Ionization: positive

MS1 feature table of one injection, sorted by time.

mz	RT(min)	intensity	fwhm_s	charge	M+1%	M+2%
598.555	17.76	5.1e1	4	-	-	-
673.571	17.76	4.4e1	7	-	-	-
413.248	17.76	3.9e1	4	-	-	-
587.479	17.76	3.4e1	6	-	-	-
537.475	17.76	3.4e1	9	-	-	-
535.464	17.76	2.8e1	3	-	-	-
774.719	17.76	2.3e1	4	-	-	-
722.849	17.76	1.7e1	4	-	-	-
839.751	17.76	1.6e1	3	-	-	-
582.544	17.77	6.9e1	4	-	-	-
607.542	17.77	6.5e1	9	-	-	-
538.499	17.77	5.7e1	5	-	-	-
734.726	17.77	5.6e1	5	-	-	-
588.493	17.77	5.3e1	10	-	-	-
553.499	17.77	4.5e1	3	-	-	-
574.489	17.77	4.3e1	13	-	-	-
575.478	17.77	3.4e1	3	-	-	-
718.655	17.77	3.3e1	4	-	-	-
215.118	17.77	3.3e1	3	-	-	-
229.135	17.77	2.9e1	3	-	-	-
1081.694	17.77	2.2e1	4	-	-	-
566.521	17.77	7.8e1	9	-	-	-
576.503	17.77	6.2e1	3	-	-	-
540.500	17.77	6.0e1	4	-	-	-
616.529	17.77	6.0e1	3	-	-	-
554.519	17.77	5.9e1	7	-	-	-
562.485	17.77	5.4e1	6	-	-	-
603.502	17.77	5.4e1	5	-	-	-
645.545	17.77	4.8e1	4	-	-	-
524.470	17.77	4.2e1	3	-	-	-
561.465	17.77	3.8e1	3	-	-	-
610.562	17.78	7.7e1	8	-	-	-
596.559	17.78	7.4e1	8	-	-	-
678.623	17.78	6.8e1	5	-	-	-
666.615	17.78	6.2e1	6	-	-	-
603.514	17.78	5.4e1	4	-	-	-
600.495	17.78	4.3e1	23	-	-	-
589.492	17.78	4.1e1	2	-	-	-
511.474	17.78	1.6e1	4	-	-	-
101.075	17.79	6.3e1	4	-	-	-
615.500	17.79	4.8e1	8	-	-	-
647.578	17.79	4.3e1	3	-	-	-
508.902	17.79	1.6e1	4	-	-	-
697.604	17.80	2.9e1	5	-	-	-
117.965	17.83	7.0e1	4	-	-	-
272.876	17.83	6.2e1	3	-	-	-
102.512	17.83	5.0e1	2	-	-	-
360.791	17.83	3.8e1	4	-	-	-
286.884	17.83	7.3e1	3	-	-	-
244.876	17.83	5.6e1	3	-	-	-
169.979	17.84	4.9e1	4	-	-	-
155.974	17.84	1.8e1	4	-	-	-
159.968	17.85	3.9e1	4	-	-	-
254.899	17.87	7.0e1	3	-	-	-
239.883	17.87	7.0e1	5	-	-	-
341.792	17.87	6.5e1	5	-	-	-
458.715	17.87	3.2e1	4	-	-	-
429.712	17.87	3.1e1	4	-	-	-
129.962	17.87	1.4e1	3	-	-	-
425.736	17.88	5.1e1	4	-	-	-
446.685	17.88	2.9e1	5	-	-	-
427.722	17.88	2.7e1	4	-	-	-
245.856	17.88	6.9e1	3	-	-	-
396.712	17.88	6.7e1	4	-	-	-
397.720	17.88	3.8e1	4	-	-	-
212.879	17.88	3.3e1	5	-	-	-
215.880	17.88	1.9e1	3	-	-	-
131.934	17.89	4.9e1	4	-	-	-
314.796	17.89	3.0e1	5	-	-	-
133.932	17.89	2.2e1	4	-	-	-
139.467	17.89	2.0e1	5	-	-	-
370.810	17.90	4.8e1	4	-	-	-
131.929	17.90	3.4e1	5	-	-	-
169.977	17.91	6.8e1	3	-	-	-
199.975	17.91	4.6e1	6	-	-	-
214.885	17.91	2.2e1	3	-	-	-
508.677	17.91	1.9e1	2	-	-	-
239.879	17.92	5.0e1	4	-	-	-
156.968	17.92	4.3e1	6	-	-	-
434.684	17.92	2.5e1	3	-	-	-
303.869	17.93	6.8e1	7	-	-	-
143.961	17.93	2.5e1	10	-	-	-
112.961	17.94	5.4e1	5	-	-	-
276.885	17.94	1.4e1	4	-	-	-
159.967	17.94	6.6e1	8	-	-	-
142.963	17.95	5.8e1	5	-	-	-
110.524	17.95	2.7e1	12	-	-	-
410.751	17.95	2.3e1	5	-	-	-
455.750	17.95	1.9e1	4	-	-	-
109.025	17.95	1.3e1	7	-	-	-
654.575	17.96	1.5e1	4	-	-	-
171.992	17.97	6.9e1	14	-	-	-
210.919	17.97	4.9e1	10	-	-	-
139.966	17.97	4.1e1	6	-	-	-
140.960	17.97	2.6e1	4	-	-	-
125.474	17.97	2.3e1	4	-	-	-
152.998	17.97	2.0e1	10	-	-	-
172.951	17.97	1.5e1	6	-	-	-
147.969	17.98	6.2e1	13	-	-	-
145.931	17.98	4.3e1	8	-	-	-
